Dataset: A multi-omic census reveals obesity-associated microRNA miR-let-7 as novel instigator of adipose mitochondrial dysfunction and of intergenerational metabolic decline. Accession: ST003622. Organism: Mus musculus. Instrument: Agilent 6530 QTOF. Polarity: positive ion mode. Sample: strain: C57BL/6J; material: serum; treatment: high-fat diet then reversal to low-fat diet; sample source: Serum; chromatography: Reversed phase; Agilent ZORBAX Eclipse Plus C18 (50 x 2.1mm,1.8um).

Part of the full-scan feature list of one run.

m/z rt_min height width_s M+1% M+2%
322.997 1.04 1.7e3 4 - -
432.697 1.04 1.4e3 4 - -
189.153 1.04 1.2e3 2 - -
520.855 1.04 9.7e2 8 - -
273.048 1.04 9.7e2 4 - -
434.688 1.04 8.0e2 3 - -
191.043 1.05 2.4e3 8 - -
380.214 1.05 1.4e3 2 - -
380.920 1.05 1.2e3 2 - -
159.111 1.05 7.8e2 2 - -
458.712 1.05 6.7e2 7 - -
129.078 1.05 3.6e3 2 - -
402.943 1.05 1.8e3 10 - -
145.054 1.05 1.8e3 2 - -
280.840 1.05 1.7e3 8 - -
98.061 1.05 1.5e3 2 - -
382.217 1.05 1.3e3 2 - -
396.209 1.05 1.1e3 2 - -
159.067 1.05 9.0e2 5 - -
232.143 1.05 8.0e2 2 - -
270.796 1.05 7.3e2 5 - -
188.128 1.06 2.7e3 4 - -
330.755 1.06 1.1e3 2 - -
398.756 1.06 9.5e2 3 - -
456.714 1.06 9.1e2 3 - -
578.812 1.06 8.0e2 6 - -
216.925 1.06 7.6e2 3 - -
238.854 1.06 7.4e2 7 - -
282.837 1.06 1.3e3 7 - -
338.800 1.06 1.1e3 8 - -
65.019 1.06 9.2e2 8 - -
123.059 1.06 7.3e2 3 - -
694.144 1.06 7.3e2 4 - -
514.669 1.06 6.7e2 5 - -
190.144 1.07 3.5e3 2 - -
222.880 1.07 2.3e3 9 - -
344.984 1.07 1.8e3 8 - -
255.097 1.07 1.1e3 2 - -
340.796 1.07 9.0e2 5 - -
277.104 1.07 8.2e2 3 - -
197.096 1.07 8.1e2 7 - -
155.056 1.07 1.8e3 4 - -
120.988 1.07 1.6e3 3 - -
173.090 1.07 1.1e3 2 - -
208.891 1.07 1.0e3 5 - -
456.709 1.07 1.0e3 6 - -
347.025 1.07 9.1e2 4 - -
404.936 1.07 8.1e2 4 - -
206.895 1.08 1.6e3 7 - -
148.088 1.08 1.5e3 1 - -
131.083 1.08 9.3e2 4 - -
134.079 1.08 8.8e2 5 - -
369.004 1.08 8.2e2 3 - -
396.760 1.08 7.4e2 4 - -
544.874 1.08 6.8e2 2 - -
180.897 1.08 1.4e3 9 - -
247.025 1.08 9.3e2 3 - -
150.112 1.09 3.1e3 3 - -
176.109 1.09 2.8e3 2 - -
119.016 1.09 2.3e3 3 - -
271.040 1.09 1.5e3 10 - -
216.921 1.09 1.2e3 3 - -
259.095 1.09 7.2e2 2 - -
225.035 1.10 3.7e3 9 - -
90.977 1.10 2.1e3 7 - -
465.149 1.10 9.4e2 3 - -
625.860 1.10 8.7e2 2 - -
134.117 1.10 8.2e2 2 - -
531.931 1.10 7.7e2 3 - -
127.041 1.10 7.4e2 8 - -
507.952 1.10 2.8e3 3 - -
148.095 1.10 1.8e3 4 - -
293.172 1.10 1.4e3 3 - -
529.937 1.10 1.2e3 2 - -
567.911 1.10 1.1e3 3 - -
565.914 1.10 1.1e3 3 - -
484.274 1.10 8.7e2 3 - -
460.018 1.10 7.3e2 3 - -
572.097 1.11 2.3e3 3 24 -
717.115 1.11 1.7e3 3 - -
158.963 1.11 1.6e3 9 - -
271.038 1.11 1.4e3 4 - -
739.093 1.11 1.3e3 3 40 -
344.981 1.11 1.3e3 6 - -
170.090 1.11 1.2e3 7 - -
591.924 1.11 1.1e3 2 - -
130.120 1.11 1.1e3 3 - -
625.869 1.11 1.0e3 3 - -
142.050 1.11 1.0e3 3 - -
465.968 1.11 1.0e3 3 - -
819.035 1.11 8.9e2 2 - -
484.283 1.11 8.8e2 4 - -
224.129 1.11 8.7e2 7 - -
164.033 1.11 7.2e2 3 - -
212.103 1.11 2.7e3 4 - -
490.005 1.11 1.5e3 4 - -
414.018 1.11 1.5e3 3 - -
761.079 1.11 1.4e3 2 - -
471.976 1.11 9.8e2 2 - -
959.963 1.11 9.3e2 14 49 -
695.139 1.11 8.7e2 3 - -
460.012 1.11 8.6e2 3 - -
523.925 1.11 8.5e2 2 - -
156.075 1.12 2.3e3 7 - -
511.984 1.12 2.0e3 4 - -
165.012 1.12 1.9e3 7 - -
162.214 1.13 1.6e3 2 - -
509.162 1.13 1.6e3 2 - -
88.077 1.13 1.1e3 8 - -
136.060 1.13 3.7e3 3 - -
349.170 1.13 3.4e3 2 22 -
282.049 1.13 3.2e3 3 - -
187.103 1.13 1.4e3 2 - -
174.088 1.13 1.2e3 3 - -
324.033 1.13 1.0e3 2 - -
64.104 1.13 6.9e2 4 - -
197.054 1.14 1.1e3 3 - -
375.161 1.14 1.1e3 3 - -
102.055 1.14 9.6e2 7 - -
361.174 1.14 8.0e2 1 - -
192.035 1.15 3.1e3 3 - -
357.153 1.15 2.6e3 3 - -
247.166 1.15 1.9e3 3 - -
174.147 1.15 1.2e3 3 - -
231.168 1.15 1.1e3 2 - -
465.981 1.15 9.5e2 4 - -
103.039 1.15 1.5e3 9 - -
231.051 1.15 1.5e3 3 - -
505.991 1.15 9.9e2 3 - -
570.013 1.15 6.7e2 4 - -
158.913 1.15 6.7e2 8 - -
169.059 1.16 3.3e3 2 - -
194.967 1.16 1.6e3 3 - -
152.058 1.16 1.4e3 4 - -
298.947 1.16 1.3e3 3 - -
196.097 1.16 1.3e3 1 - -
334.993 1.16 1.2e3 3 - -
113.019 1.16 9.2e2 2 - -
548.035 1.16 8.9e2 2 - -
200.051 1.16 7.8e2 8 - -
316.892 1.16 7.6e2 2 - -
564.027 1.16 7.4e2 3 - -
248.114 1.16 2.5e3 3 - -
381.037 1.16 1.8e3 4 - -
133.076 1.16 1.7e3 3 - -
215.016 1.16 1.7e3 3 - -
356.975 1.16 1.4e3 3 - -
158.004 1.16 1.2e3 5 - -
375.052 1.16 1.1e3 3 - -
274.912 1.16 1.0e3 4 - -
260.931 1.16 9.0e2 4 - -
258.938 1.17 2.7e3 3 - -
236.995 1.17 1.8e3 3 - -
148.962 1.17 1.5e3 2 - -
378.953 1.17 1.4e3 1 - -
126.020 1.17 1.3e3 3 - -
185.038 1.17 1.1e3 6 - -
190.946 1.17 1.1e3 5 - -
588.089 1.17 1.0e3 3 - -
150.997 1.17 1.0e3 4 - -
393.023 1.17 9.7e2 3 - -
387.043 1.17 9.6e2 3 - -
408.026 1.17 3.2e3 4 25 -
157.011 1.17 1.8e3 3 - -
176.112 1.17 1.2e3 3 - -
527.974 1.17 1.1e3 5 - -
192.032 1.18 3.0e3 3 - -
101.062 1.18 1.7e3 2 - -
193.096 1.18 1.2e3 3 - -
177.037 1.18 9.2e2 3 - -
586.016 1.18 9.0e2 2 - -
163.059 1.18 8.7e2 6 - -
342.911 1.18 8.6e2 3 - -
182.115 1.18 6.8e2 1 - -
186.085 1.18 2.1e3 4 - -
221.010 1.18 1.5e3 4 - -
170.041 1.19 1.9e3 6 - -
189.125 1.19 3.5e3 3 - -
241.080 1.19 1.9e3 3 - -
187.053 1.19 1.0e3 4 - -
198.862 1.19 8.1e2 9 - -
211.105 1.20 1.7e3 3 - -
318.055 1.20 8.3e2 2 - -
220.012 1.21 2.5e3 3 - -
73.154 1.21 7.8e2 3 - -
55.055 1.21 2.2e3 3 - -
301.110 1.21 1.6e3 2 - -
344.987 1.21 1.0e3 3 - -
320.131 1.21 7.7e2 3 - -
335.926 1.21 6.8e2 3 - -
263.167 1.22 1.7e3 3 - -
224.129 1.22 8.9e2 3 - -
251.160 1.22 2.0e3 4 - -
136.057 1.22 1.0e3 2 - -
330.054 1.22 8.0e2 5 - -
163.114 1.23 1.8e3 6 - -
289.040 1.23 1.1e3 6 - -
173.091 1.23 1.0e3 3 - -
127.043 1.23 6.8e2 2 - -
371.053 1.23 1.0e3 5 - -
126.017 1.23 8.8e2 3 - -
209.090 1.23 7.4e2 3 - -
349.062 1.23 6.8e2 2 - -
245.077 1.24 1.4e3 5 - -
88.077 1.24 9.2e2 4 - -
138.909 1.24 6.9e2 2 - -
172.037 1.24 2.2e3 4 - -
270.937 1.24 1.6e3 3 - -
214.025 1.24 1.2e3 3 - -
441.108 1.24 1.1e3 3 - -
222.880 1.24 7.5e2 8 - -
344.991 1.24 7.4e2 2 - -
212.976 1.25 2.6e3 5 - -
177.026 1.25 1.5e3 4 - -
214.019 1.25 1.3e3 3 - -
336.127 1.25 1.2e3 4 - -
310.949 1.25 1.1e3 3 - -
358.997 1.25 1.1e3 3 - -
226.079 1.25 9.7e2 3 - -
328.897 1.25 7.7e2 5 - -
83.023 1.25 7.4e2 5 - -
221.056 1.25 7.0e2 1 - -
203.136 1.26 3.1e3 2 - -
289.138 1.26 2.5e3 3 - -
177.024 1.26 1.7e3 4 - -
248.953 1.26 1.4e3 3 - -
357.209 1.26 1.4e3 6 - -
402.956 1.26 1.2e3 3 - -
224.126 1.26 1.1e3 5 - -
178.121 1.26 8.5e2 2 - -
223.983 1.26 7.8e2 3 - -
135.085 1.26 2.4e3 6 - -
90.055 1.26 2.4e3 4 - -
206.965 1.26 1.4e3 5 - -
162.046 1.26 1.2e3 2 - -
117.071 1.26 7.4e2 3 - -
158.065 1.27 9.7e2 2 - -
194.114 1.27 7.3e2 3 - -
382.129 1.27 6.7e2 2 - -
130.524 1.27 6.7e2 3 - -
324.103 1.27 2.5e3 2 - -
113.051 1.27 1.6e3 2 - -
359.166 1.27 1.3e3 2 - -
367.161 1.27 8.9e2 2 - -
138.907 1.27 8.3e2 4 - -
341.157 1.28 3.5e3 3 23 -
189.090 1.28 1.0e3 3 - -
215.018 1.28 8.7e2 3 - -
320.973 1.28 7.6e2 3 - -
196.098 1.28 3.7e3 2 20 -
139.050 1.28 3.6e3 3 - -
345.177 1.28 2.7e3 3 - -
86.098 1.28 1.7e3 2 - -
211.069 1.29 4.1e3 5 - -
158.003 1.29 2.4e3 7 - -
189.087 1.29 1.7e3 5 - -
333.178 1.29 1.1e3 3 - -
65.019 1.29 7.6e2 14 - -
169.066 1.29 2.7e3 2 - -
120.066 1.29 2.0e3 7 - -
358.087 1.29 1.6e3 3 - -
126.019 1.29 1.3e3 5 - -
249.148 1.29 1.1e3 2 - -
357.215 1.29 9.8e2 3 - -
265.023 1.29 9.6e2 8 - -
135.001 1.29 7.0e2 5 - -
126.050 1.29 6.9e2 3 - -
121.140 1.30 3.0e3 13 - -
120.069 1.30 2.1e3 3 - -
225.032 1.30 1.4e3 3 - -
130.527 1.30 7.8e2 2 - -
271.037 1.30 7.6e2 2 - -
385.096 1.30 6.9e2 9 - -
182.985 1.31 1.9e3 8 - -
185.042 1.31 1.1e3 4 - -
151.054 1.31 1.0e3 3 - -
100.040 1.31 7.2e2 3 - -
158.963 1.31 2.3e3 7 - -
169.989 1.31 9.3e2 2 - -
261.012 1.31 8.1e2 3 - -
136.054 1.31 7.8e2 3 - -
127.041 1.31 7.7e2 5 - -
123.058 1.31 7.0e2 2 - -
140.032 1.32 2.9e3 4 - -
198.095 1.32 1.2e3 11 - -
174.954 1.32 1.2e3 2 - -
180.986 1.32 9.1e2 2 - -
342.082 1.32 7.9e2 2 - -
141.958 1.32 3.5e3 11 - -
165.013 1.32 2.4e3 2 - -
275.160 1.32 1.8e3 2 - -
102.013 1.32 1.4e3 6 - -
130.007 1.33 1.2e3 7 - -
113.035 1.33 1.8e3 2 - -
220.119 1.33 1.6e3 3 - -
272.958 1.33 1.1e3 1 - -
332.955 1.33 9.3e2 4 - -
460.972 1.33 7.5e2 2 - -
571.041 1.34 3.4e3 2 - -
294.018 1.34 2.8e3 2 - -
245.064 1.34 1.7e3 2 - -
500.977 1.34 1.3e3 2 - -
375.015 1.34 1.3e3 3 - -
418.987 1.34 1.0e3 2 - -
144.100 1.34 3.1e3 3 - -
549.056 1.34 2.9e3 1 - -
286.140 1.34 2.3e3 2 - -
310.971 1.34 2.3e3 3 - -
282.123 1.34 1.7e3 3 - -
299.958 1.34 1.1e3 2 - -
379.032 1.34 8.7e2 2 - -
198.038 1.35 3.5e3 2 - -
310.974 1.35 2.5e3 3 - -
157.009 1.35 2.3e3 3 - -
352.003 1.35 1.4e3 3 - -
268.962 1.35 1.4e3 3 - -
103.039 1.35 1.3e3 6 - -
447.687 1.35 1.2e3 2 37 -
761.051 1.35 1.1e3 2 - -
275.027 1.35 4.0e3 2 - -
176.056 1.35 2.5e3 2 - -
345.991 1.35 1.1e3 1 - -
258.106 1.35 9.3e2 4 - -
178.993 1.35 8.0e2 3 - -
177.087 1.35 6.9e2 4 - -
220.023 1.35 6.9e2 1 - -
303.032 1.36 4.1e3 1 - -
270.962 1.36 2.4e3 4 - -
325.014 1.36 1.2e3 1 - -
185.042 1.36 1.0e3 1 - -
176.096 1.36 8.8e2 3 - -
263.078 1.36 8.5e2 2 - -
265.018 1.36 7.3e2 2 - -
98.918 1.36 6.8e2 2 - -
373.053 1.37 1.4e3 2 - -
150.977 1.37 1.3e3 3 - -
192.963 1.37 9.2e2 2 - -
419.311 1.37 9.0e2 3 - -
427.090 1.37 8.8e2 4 - -
160.058 1.37 3.5e3 2 - -
143.117 1.37 2.7e3 2 - -
279.574 1.37 1.4e3 3 - -
126.088 1.37 1.1e3 2 - -
466.045 1.37 8.3e2 2 - -
233.982 1.38 2.7e3 3 - -
61.010 1.38 2.2e3 3 - -
279.074 1.38 1.9e3 2 - -
164.922 1.38 1.6e3 3 - -
126.023 1.38 1.6e3 4 - -
251.983 1.38 1.3e3 3 - -
404.174 1.38 9.4e2 3 - -
158.119 1.38 7.5e2 2 - -
209.994 1.38 7.1e2 1 - -
167.025 1.38 6.7e2 3 - -
181.008 1.38 3.5e3 2 - -
233.986 1.38 2.9e3 3 - -
273.084 1.38 1.4e3 3 - -
288.095 1.38 9.5e2 2 - -
185.986 1.38 7.0e2 4 - -
172.040 1.39 4.1e3 3 14 -
63.045 1.39 2.2e3 2 - -
206.029 1.39 1.4e3 3 - -
234.986 1.39 1.4e3 3 - -
200.036 1.39 1.2e3 2 - -
227.006 1.39 6.9e2 4 - -
45.034 1.39 6.9e2 3 - -
98.985 1.39 1.8e3 3 - -
81.522 1.39 1.6e3 2 - -
276.108 1.39 1.1e3 5 - -
339.089 1.39 1.0e3 2 - -
128.067 1.39 6.7e2 3 - -
472.986 1.40 1.4e3 5 - -
206.033 1.40 1.3e3 2 - -
186.075 1.40 1.2e3 7 - -
397.053 1.40 1.1e3 7 - -
117.071 1.40 9.6e2 3 - -
299.110 1.40 8.3e2 2 - -
178.123 1.40 7.2e2 4 - -
398.060 1.40 6.8e2 3 - -
131.035 1.40 1.4e3 2 - -
405.025 1.40 1.4e3 3 - -
74.061 1.40 1.1e3 4 - -
235.001 1.40 8.6e2 1 - -
413.113 1.40 8.4e2 3 - -
356.947 1.40 8.3e2 5 - -
686.997 1.40 7.5e2 4 - -
665.016 1.41 3.7e3 3 20 13
252.972 1.41 3.6e3 4 - -
156.073 1.41 2.3e3 9 - -
351.055 1.41 1.7e3 2 - -
253.043 1.41 1.6e3 2 - -
334.972 1.41 1.5e3 2 - -
466.981 1.41 1.5e3 4 - -
258.110 1.41 1.2e3 2 - -
163.076 1.41 1.1e3 3 - -
164.093 1.41 1.0e3 4 - -
42.034 1.41 1.0e3 10 - -
112.050 1.41 8.8e2 5 - -
288.985 1.41 8.4e2 2 - -
157.013 1.42 4.0e3 2 - -
